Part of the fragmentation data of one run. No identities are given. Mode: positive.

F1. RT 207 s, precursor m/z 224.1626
79.054 [14]
93.069 [13]
105.068 [15]
111.079 [14]
120.057 [14]
121.102 [9]
122.068 [9]
125.946 [10]
139.111 [12]
149.096 [11]
151.022 [10]
158.968 [9]
165.129 [12]
171.010 [10]
189.018 [16]
196.975 [13]
199.899 [13]
203.883 [9]
207.033 [25]
209.013 [39]
210.016 [8]
224.166 [100]

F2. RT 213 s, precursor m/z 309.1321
79.053 [8]
105.042 [6]
123.115 [9]
127.031 [6]
131.054 [9]
131.088 [7]
139.151 [6]
157.066 [7]
161.095 [9]
170.161 [7]
175.141 [6]
225.216 [6]
245.121 [10]
247.131 [14]
249.119 [8]
264.156 [6]
269.111 [6]
273.182 [6]
307.142 [6]
307.192 [23]
307.222 [10]
309.133 [100]

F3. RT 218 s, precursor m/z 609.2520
89.059 [17]
94.076 [5]
128.062 [12]
129.067 [9]
133.084 [11]
143.084 [20]
144.087 [6]
146.094 [9]
151.074 [12]
184.124 [7]
185.132 [8]
227.140 [8]
276.159 [5]
289.169 [6]
307.112 [6]
347.181 [7]
549.233 [11]
577.103 [6]
606.341 [13]
607.254 [5]
607.389 [24]
609.253 [100]

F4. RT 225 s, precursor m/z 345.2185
130.064 [4]
144.044 [4]
144.085 [5]
146.059 [11]
147.055 [11]
154.067 [5]
155.060 [4]
156.076 [4]
161.071 [5]
170.059 [17]
172.039 [5]
173.071 [5]
184.075 [10]
185.075 [13]
199.086 [6]
206.068 [10]
216.065 [6]
219.076 [9]
284.201 [16]
285.196 [21]
286.205 [6]
345.219 [100]

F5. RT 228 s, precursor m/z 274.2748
88.079 [2]
99.079 [2]
102.090 [2]
105.067 [2]
106.086 [4]
111.073 [2]
145.098 [2]
157.916 [2]
167.144 [2]
181.021 [3]
212.239 [13]
225.234 [3]
228.069 [2]
229.070 [2]
239.234 [2]
254.250 [13]
255.256 [12]
256.262 [4]
257.268 [2]
258.275 [3]
272.255 [3]
274.276 [100]

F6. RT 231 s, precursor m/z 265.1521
81.070 [63]
123.115 [70]
141.104 [54]
145.101 [54]
164.054 [63]
169.093 [64]
175.988 [61]
181.021 [55]
189.047 [76]
191.102 [58]
193.100 [64]
201.097 [58]
205.100 [79]
211.040 [63]
214.105 [87]
224.128 [69]
225.116 [100]
232.125 [63]
236.127 [64]
243.076 [69]
252.096 [58]
253.067 [63]

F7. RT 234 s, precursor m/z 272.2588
85.021 [3]
86.059 [8]
100.076 [7]
104.071 [4]
119.089 [6]
123.119 [5]
127.008 [5]
135.076 [3]
139.094 [4]
146.073 [3]
147.114 [5]
175.063 [5]
178.127 [3]
183.125 [3]
199.147 [3]
221.138 [3]
253.221 [4]
253.267 [4]
254.173 [3]
254.249 [100]
255.251 [15]
272.261 [78]

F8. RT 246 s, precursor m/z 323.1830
81.064 [27]
85.063 [23]
95.084 [41]
121.102 [21]
123.115 [22]
142.082 [25]
155.032 [100]
163.149 [41]
193.090 [19]
193.155 [40]
200.122 [28]
203.110 [20]
203.133 [19]
236.132 [19]
244.062 [24]
263.163 [90]
263.201 [30]
265.143 [30]
277.143 [48]
295.077 [30]
306.252 [23]
321.168 [79]

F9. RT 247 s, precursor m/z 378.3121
79.053 [5]
83.059 [4]
95.059 [13]
119.088 [4]
170.116 [7]
208.092 [6]
240.271 [3]
246.793 [4]
257.205 [3]
295.021 [4]
303.274 [4]
305.296 [54]
305.815 [3]
306.299 [12]
332.312 [20]
332.402 [4]
333.312 [9]
334.328 [8]
335.341 [3]
376.275 [4]
376.342 [4]
378.312 [100]

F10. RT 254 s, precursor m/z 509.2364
105.055 [3]
109.100 [3]
123.039 [3]
133.100 [4]
145.100 [3]
149.100 [3]
183.931 [3]
189.165 [6]
199.136 [3]
233.020 [3]
247.173 [4]
309.207 [3]
330.181 [8]
346.797 [3]
389.190 [8]
439.086 [3]
449.210 [11]
450.229 [3]
451.238 [3]
461.726 [4]
506.310 [6]
509.234 [100]

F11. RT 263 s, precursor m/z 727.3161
129.049 [7]
129.069 [15]
131.083 [11]
155.087 [9]
159.116 [10]
161.096 [8]
225.166 [18]
283.206 [7]
285.185 [10]
357.157 [7]
391.148 [8]
413.278 [16]
415.276 [25]
423.176 [8]
485.254 [9]
487.227 [15]
545.272 [9]
605.311 [7]
607.287 [10]
665.311 [8]
725.336 [100]
727.316 [79]

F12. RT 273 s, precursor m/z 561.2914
81.069 [4]
85.065 [4]
89.060 [5]
107.083 [7]
117.071 [4]
119.085 [7]
131.085 [7]
132.092 [8]
133.102 [10]
135.118 [6]
145.101 [13]
146.106 [6]
159.116 [4]
201.164 [100]
202.167 [12]
203.187 [4]
219.177 [5]
241.195 [5]
259.210 [4]
260.211 [4]
261.191 [7]
559.381 [9]

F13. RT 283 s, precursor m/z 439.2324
93.068 [7]
95.085 [12]
98.984 [13]
107.084 [8]
119.085 [5]
121.100 [7]
134.106 [5]
135.120 [6]
141.160 [5]
147.119 [8]
177.164 [11]
261.221 [4]
283.170 [5]
299.256 [5]
319.187 [6]
339.168 [6]
377.230 [14]
379.209 [29]
380.210 [6]
416.179 [7]
437.249 [92]
439.235 [100]

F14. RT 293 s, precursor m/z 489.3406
80.054 [1]
89.060 [3]
133.085 [1]
166.088 [1]
177.111 [1]
188.105 [1]
240.985 [2]
258.994 [2]
277.007 [5]
278.012 [1]
295.020 [2]
309.032 [1]
383.158 [2]
401.169 [4]
419.178 [15]
420.186 [3]
421.176 [1]
437.187 [10]
438.192 [1]
442.189 [4]
443.203 [1]
489.340 [100]

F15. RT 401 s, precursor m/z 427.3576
81.072 [7]
83.085 [5]
97.100 [5]
109.103 [6]
111.114 [6]
135.119 [8]
149.096 [10]
149.132 [4]
165.092 [100]
166.095 [6]
175.077 [4]
175.110 [6]
177.090 [8]
189.091 [5]
191.106 [8]
203.105 [12]
205.123 [15]
219.138 [5]
231.137 [5]
275.199 [7]
289.214 [8]
371.295 [5]

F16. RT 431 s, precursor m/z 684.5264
89.059 [9]
123.116 [3]
133.088 [12]
177.113 [8]
283.264 [42]
284.267 [10]
285.268 [2]
297.280 [100]
298.282 [18]
299.280 [2]
311.299 [3]
385.331 [2]
667.500 [8]
668.505 [2]
682.517 [2]
684.521 [15]

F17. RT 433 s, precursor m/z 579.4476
89.059 [6]
133.084 [4]
283.264 [5]
297.279 [100]
298.283 [17]
299.289 [3]

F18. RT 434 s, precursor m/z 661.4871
89.061 [2]
93.071 [1]
95.088 [2]
101.058 [2]
107.086 [2]
121.100 [2]
137.130 [1]
171.116 [1]
177.118 [1]
311.295 [3]
343.338 [3]
425.340 [2]
463.382 [1]
464.388 [1]
485.358 [5]
543.393 [1]
545.373 [4]
605.398 [2]
613.431 [1]
658.456 [1]
659.434 [48]
661.488 [100]

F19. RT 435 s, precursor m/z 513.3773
95.085 [1]
109.103 [1]
111.116 [1]
119.083 [1]
121.064 [1]
133.102 [1]
136.121 [1]
142.026 [19]
143.032 [1]
161.128 [1]
177.164 [1]
289.100 [1]
369.354 [1]
370.359 [2]
511.346 [1]
513.376 [100]

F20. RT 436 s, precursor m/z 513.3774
79.054 [1]
95.084 [2]
121.099 [1]
133.096 [2]
135.118 [2]
142.026 [60]
143.028 [4]
147.115 [2]
151.145 [2]
159.120 [2]
161.134 [6]
186.182 [1]
199.047 [1]
243.119 [2]
269.141 [1]
315.230 [2]
369.353 [10]
370.350 [6]
510.391 [1]
511.295 [3]
511.441 [2]
513.377 [100]

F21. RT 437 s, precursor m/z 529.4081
81.072 [1]
89.060 [1]
95.083 [1]
109.099 [1]
124.081 [1]
133.087 [1]
135.117 [1]
185.078 [1]
289.288 [1]
290.289 [1]
526.375 [1]
527.357 [12]
529.408 [100]

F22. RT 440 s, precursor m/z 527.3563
81.069 [1]
85.100 [1]
89.059 [3]
121.101 [1]
133.085 [4]
142.026 [2]
144.077 [1]
161.133 [1]
177.111 [1]
177.161 [1]
267.267 [1]
283.261 [1]
289.289 [2]
311.295 [17]
312.298 [4]
383.369 [2]
384.365 [1]
524.332 [1]
525.373 [2]
527.356 [100]

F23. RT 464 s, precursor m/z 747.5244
87.043 [3]
89.061 [3]
117.090 [11]
133.087 [2]
153.075 [11]
175.134 [7]
186.126 [5]
233.174 [4]
265.198 [3]
311.295 [5]
312.298 [4]
313.301 [2]
376.321 [4]
377.325 [19]
378.328 [4]
395.337 [6]
411.267 [2]
505.334 [2]
673.453 [10]
674.450 [4]
745.471 [57]
747.525 [100]

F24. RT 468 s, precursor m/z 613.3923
83.086 [1]
87.044 [1]
95.087 [2]
109.101 [1]
121.104 [1]
123.118 [2]
133.096 [1]
135.120 [1]
257.101 [1]
275.110 [5]
303.107 [2]
311.295 [14]
312.297 [5]
313.302 [1]
371.376 [1]
483.368 [1]
495.366 [2]
541.371 [33]
542.376 [10]
593.463 [1]
610.484 [1]
613.393 [100]

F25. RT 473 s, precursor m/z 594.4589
311.296 [100]
312.298 [19]
313.304 [2]
594.458 [11]

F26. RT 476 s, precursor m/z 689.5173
255.235 [2]
283.264 [4]
311.296 [3]
597.435 [4]
687.467 [98]
689.518 [100]

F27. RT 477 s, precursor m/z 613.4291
89.061 [1]
283.266 [1]
311.295 [6]
312.299 [2]
313.304 [1]
553.409 [1]
593.462 [1]
610.440 [2]
611.434 [1]
613.429 [100]

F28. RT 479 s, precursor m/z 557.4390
555.389 [11]
557.439 [100]

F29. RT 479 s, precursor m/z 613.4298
85.099 [1]
89.059 [1]
107.071 [1]
117.094 [1]
133.083 [1]
183.120 [1]
283.260 [1]
285.272 [1]
292.232 [1]
309.285 [1]
311.295 [14]
312.299 [3]
313.301 [1]
343.321 [1]
371.389 [1]
431.390 [1]
527.363 [1]
593.465 [2]
610.438 [12]
611.433 [5]
611.926 [1]
613.430 [100]

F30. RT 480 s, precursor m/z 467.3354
87.046 [1]
89.059 [1]
97.101 [1]
133.085 [1]
162.136 [1]
195.124 [2]
447.407 [1]
448.404 [1]
449.404 [1]
464.379 [1]
465.347 [1]
465.378 [1]
467.335 [100]

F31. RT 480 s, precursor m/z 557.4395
311.294 [2]
317.321 [2]
555.388 [64]
555.487 [1]
557.440 [100]

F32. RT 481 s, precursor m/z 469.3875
466.437 [1]
467.333 [11]
467.449 [1]
469.388 [100]

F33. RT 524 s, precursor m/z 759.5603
117.090 [1]
175.135 [1]
367.359 [2]
368.362 [3]
369.364 [1]
419.230 [1]
755.607 [1]
756.610 [1]
757.542 [1]
759.561 [100]

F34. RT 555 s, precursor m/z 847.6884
255.233 [12]
256.232 [5]
283.263 [100]
284.268 [19]
311.295 [29]
312.301 [4]

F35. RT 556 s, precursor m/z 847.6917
255.231 [17]
283.263 [100]
284.269 [16]
311.295 [27]
312.296 [4]
807.990 [2]

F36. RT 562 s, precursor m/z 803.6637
255.233 [14]
256.235 [4]
283.264 [100]
284.266 [11]
311.296 [15]
312.302 [2]

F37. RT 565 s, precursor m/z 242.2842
85.100 [13]
242.282 [100]

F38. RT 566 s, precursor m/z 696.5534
76.041 [5]
81.071 [2]
119.086 [2]
133.101 [3]
147.117 [2]
149.134 [4]
157.100 [3]
159.116 [3]
161.133 [6]
163.146 [2]
177.125 [3]
189.163 [2]
241.195 [3]
283.266 [3]
311.293 [3]
323.274 [10]
341.286 [19]
342.285 [3]
416.316 [100]
417.319 [21]
418.320 [4]
693.522 [3]

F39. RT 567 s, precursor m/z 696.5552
76.040 [5]
81.069 [6]
97.063 [4]
135.117 [3]
147.116 [6]
149.146 [3]
151.113 [4]
159.118 [4]
163.147 [3]
175.147 [4]
187.151 [3]
213.161 [5]
267.185 [3]
294.203 [3]
311.294 [4]
323.270 [9]
341.281 [12]
342.291 [7]
414.307 [3]
416.316 [100]
417.319 [18]
418.320 [8]

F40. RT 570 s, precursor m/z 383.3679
95.085 [43]
109.106 [12]
111.116 [26]
119.084 [14]
123.123 [10]
133.102 [38]
135.121 [26]
137.135 [15]
147.115 [73]
148.119 [13]
149.131 [28]
161.135 [37]
175.154 [11]
176.161 [9]
179.182 [11]
191.180 [9]
217.192 [9]
275.278 [11]
287.280 [15]
310.092 [9]
381.382 [9]
383.372 [100]

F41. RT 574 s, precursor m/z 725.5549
177.128 [1]
199.170 [1]
227.203 [1]
255.140 [1]
273.220 [1]
283.262 [3]
311.294 [7]
338.348 [1]
353.211 [1]
355.240 [1]
359.217 [1]
368.822 [1]
430.284 [1]
485.347 [1]
565.445 [1]
622.001 [2]
650.443 [2]
652.472 [1]
722.561 [1]
722.609 [2]
723.022 [1]
725.555 [100]

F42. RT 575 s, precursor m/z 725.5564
87.044 [6]
93.068 [3]
115.113 [3]
119.087 [3]
164.154 [3]
165.095 [2]
199.174 [2]
265.207 [3]
267.211 [2]
283.262 [3]
311.089 [4]
311.294 [14]
312.296 [5]
411.331 [2]
441.253 [2]
525.361 [3]
565.388 [3]
585.389 [3]
653.505 [3]
723.556 [4]
723.608 [7]
725.554 [100]

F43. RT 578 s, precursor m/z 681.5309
95.086 [2]
116.061 [2]
149.133 [2]
151.078 [2]
199.169 [2]
200.165 [2]
227.202 [2]
255.232 [2]
292.265 [2]
300.297 [2]
313.280 [2]
437.233 [2]
453.365 [2]
633.399 [2]
651.536 [2]
666.670 [3]
678.352 [2]
678.407 [12]
678.565 [2]
679.437 [2]
679.605 [2]
681.528 [100]

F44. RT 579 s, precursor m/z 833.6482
117.092 [1]
149.131 [2]
199.135 [2]
283.266 [2]
309.282 [3]
310.289 [3]
311.300 [2]
318.030 [2]
347.895 [2]
387.228 [1]
536.095 [2]
614.958 [2]
677.333 [2]
733.534 [2]
819.587 [1]
829.667 [2]
830.495 [1]
830.629 [2]
831.107 [2]
831.619 [2]
831.709 [1]
833.647 [100]

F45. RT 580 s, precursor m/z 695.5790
117.088 [1]
137.094 [2]
203.109 [1]
245.162 [1]
283.269 [2]
284.267 [2]
286.274 [2]
311.291 [3]
312.298 [2]
318.173 [2]
324.285 [1]
497.277 [2]
577.347 [2]
622.305 [1]
633.583 [1]
685.431 [1]
691.972 [3]
692.336 [1]
692.544 [3]
693.449 [1]
693.517 [1]
695.580 [100]

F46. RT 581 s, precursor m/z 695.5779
89.060 [2]
98.978 [2]
109.102 [2]
203.103 [2]
223.134 [2]
256.160 [1]
269.243 [1]
311.257 [2]
311.310 [2]
312.307 [3]
323.294 [1]
328.231 [1]
369.304 [1]
413.312 [2]
441.379 [2]
476.358 [2]
638.231 [1]
675.580 [1]
691.998 [1]
693.461 [1]
693.555 [2]
695.580 [100]

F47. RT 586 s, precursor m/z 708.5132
147.116 [11]
161.138 [5]
251.048 [12]
327.080 [41]
363.186 [8]
383.141 [18]
389.254 [5]
439.207 [45]
440.209 [21]
494.594 [6]
495.269 [100]
496.266 [39]
551.332 [28]
552.327 [12]
607.396 [27]
608.392 [11]
647.418 [6]
663.458 [92]
664.459 [62]
665.460 [14]
705.501 [5]
708.509 [22]

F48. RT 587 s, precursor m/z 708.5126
137.127 [7]
251.048 [7]
327.007 [7]
327.079 [38]
328.082 [14]
339.704 [7]
355.314 [8]
383.140 [19]
384.139 [9]
439.203 [44]
495.261 [80]
496.235 [7]
496.273 [16]
497.294 [9]
551.330 [15]
552.323 [9]
607.403 [27]
608.417 [9]
663.457 [100]
664.454 [67]
665.462 [10]
708.507 [20]

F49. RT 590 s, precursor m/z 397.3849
85.100 [42]
95.085 [22]
105.071 [34]
107.087 [14]
111.121 [23]
121.102 [30]
125.130 [13]
133.100 [33]
135.120 [15]
149.131 [17]
150.138 [15]
159.114 [16]
161.135 [16]
171.017 [18]
175.147 [22]
189.163 [13]
203.174 [17]
229.192 [16]
257.225 [15]
275.277 [13]
277.061 [19]
397.387 [100]

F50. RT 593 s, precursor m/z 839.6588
131.089 [1]
136.115 [1]
163.147 [1]
198.158 [1]
243.168 [1]
252.301 [1]
255.233 [4]
269.248 [1]
283.267 [5]
284.267 [2]
285.277 [1]
297.278 [2]
311.297 [1]
358.322 [1]
361.296 [1]
750.827 [1]
769.635 [1]
835.703 [1]
836.569 [1]
836.679 [4]
837.680 [8]
839.658 [100]

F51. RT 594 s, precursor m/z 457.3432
143.085 [9]
162.138 [5]
174.135 [8]
177.087 [7]
237.252 [6]
339.091 [4]
369.323 [6]
455.431 [6]
457.337 [100]

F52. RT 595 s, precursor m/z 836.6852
89.057 [2]
133.085 [4]
227.205 [7]
255.233 [95]
256.236 [18]
257.229 [2]
269.250 [9]
281.251 [2]
283.264 [100]
284.269 [17]
297.279 [8]
298.281 [3]
311.297 [17]
312.299 [7]
834.697 [7]
836.681 [44]

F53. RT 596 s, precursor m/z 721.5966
98.987 [1]
103.061 [1]
107.068 [1]
118.067 [1]
131.080 [1]
175.073 [1]
256.095 [1]
264.194 [1]
309.282 [3]
310.281 [1]
312.304 [2]
313.297 [1]
314.304 [1]
358.284 [1]
424.414 [1]
469.952 [1]
548.688 [1]
577.507 [1]
599.516 [1]
718.580 [1]
719.578 [15]
721.596 [100]

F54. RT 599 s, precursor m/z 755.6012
85.102 [1]
121.102 [1]
177.122 [1]
178.117 [1]
214.149 [1]
255.223 [1]
263.169 [1]
283.264 [2]
284.271 [4]
375.350 [1]
473.158 [1]
538.376 [1]
556.469 [1]
590.459 [1]
629.413 [1]
728.209 [1]
737.669 [1]
737.753 [1]
751.623 [3]
752.616 [4]
753.610 [21]
755.600 [100]

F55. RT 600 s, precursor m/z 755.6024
89.057 [1]
117.091 [1]
157.120 [1]
255.208 [1]
256.242 [1]
283.262 [3]
284.274 [2]
311.289 [1]
330.232 [1]
339.298 [1]
404.214 [1]
429.301 [1]
496.839 [1]
583.400 [1]
712.384 [2]
751.538 [1]
751.623 [3]
752.620 [3]
753.525 [3]
753.614 [19]
754.063 [1]
755.601 [100]

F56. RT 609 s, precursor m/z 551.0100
74.932 [26]
95.010 [42]
115.963 [100]
117.959 [34]
133.971 [74]
151.983 [48]
185.948 [38]
247.932 [43]
250.909 [30]
284.885 [25]
320.917 [25]
321.926 [55]
415.978 [26]
471.981 [34]
480.990 [90]
526.994 [31]
527.989 [90]
528.495 [26]
537.002 [96]
537.500 [47]
537.992 [25]
539.500 [29]

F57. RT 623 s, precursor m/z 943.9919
187.952 [10]
190.873 [8]
234.811 [7]
266.970 [8]
282.887 [26]
293.801 [8]
406.711 [7]
409.713 [7]
459.727 [8]
506.752 [7]
579.549 [8]
613.715 [8]
622.404 [7]
634.606 [9]
639.201 [12]
756.529 [8]
800.024 [7]
804.803 [7]
819.375 [8]
831.628 [8]
942.091 [7]
943.992 [100]

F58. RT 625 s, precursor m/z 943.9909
171.869 [5]
190.874 [11]
202.967 [5]
238.036 [5]
302.814 [5]
326.812 [5]
336.804 [5]
390.728 [5]
474.682 [7]
569.629 [6]
598.767 [5]
636.461 [6]
677.093 [10]
683.923 [7]
731.242 [8]
748.541 [5]
759.818 [5]
782.240 [6]
855.890 [5]
874.510 [5]
907.525 [6]
943.987 [100]

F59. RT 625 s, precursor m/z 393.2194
123.119 [7]
130.866 [7]
149.024 [15]
171.005 [8]
183.013 [6]
196.880 [8]
226.892 [8]
238.868 [7]
241.046 [8]
301.098 [7]
303.111 [7]
313.312 [8]
327.167 [11]
328.016 [9]
329.180 [30]
330.179 [11]
331.326 [6]
346.201 [12]
347.189 [100]
348.191 [11]
365.203 [22]
370.211 [8]

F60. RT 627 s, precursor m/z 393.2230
120.090 [15]
134.990 [25]
184.976 [16]
194.878 [20]
228.880 [16]
254.890 [32]
256.889 [17]
312.818 [15]
325.155 [15]
326.155 [17]
327.160 [25]
327.193 [17]
329.177 [51]
330.176 [15]
342.813 [18]
346.181 [16]
346.817 [15]
347.188 [100]
348.192 [24]
358.312 [17]
365.198 [26]
369.198 [17]

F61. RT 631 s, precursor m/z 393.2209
138.987 [11]
151.016 [12]
165.000 [11]
169.031 [33]
179.053 [13]
193.066 [11]
195.070 [11]
210.877 [16]
248.894 [11]
307.132 [13]
325.155 [14]
327.166 [35]
328.162 [22]
329.185 [30]
330.181 [30]
345.193 [13]
347.190 [100]
349.869 [14]
353.318 [14]
365.197 [48]
366.199 [14]
370.206 [23]

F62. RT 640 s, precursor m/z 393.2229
139.005 [13]
140.997 [18]
149.022 [27]
165.000 [11]
200.886 [11]
215.907 [12]
225.055 [14]
257.897 [12]
266.093 [11]
309.080 [12]
327.160 [37]
329.179 [30]
330.186 [17]
332.888 [11]
335.857 [13]
344.352 [16]
346.827 [16]
347.190 [100]
348.191 [54]
365.195 [36]
365.230 [16]
377.376 [16]

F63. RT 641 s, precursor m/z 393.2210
141.006 [12]
149.026 [37]
167.055 [15]
179.049 [12]
189.041 [13]
193.020 [18]
207.078 [12]
212.810 [13]
281.183 [13]
326.150 [12]
327.162 [30]
329.180 [51]
330.179 [32]
346.890 [13]
347.188 [100]
347.666 [12]
348.188 [35]
349.193 [23]
365.199 [50]
366.206 [18]
369.180 [13]
371.198 [19]

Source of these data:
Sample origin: Homo sapiens
Acquired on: maXis
Run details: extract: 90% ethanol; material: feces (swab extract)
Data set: AMG 500 09202016
Keywords: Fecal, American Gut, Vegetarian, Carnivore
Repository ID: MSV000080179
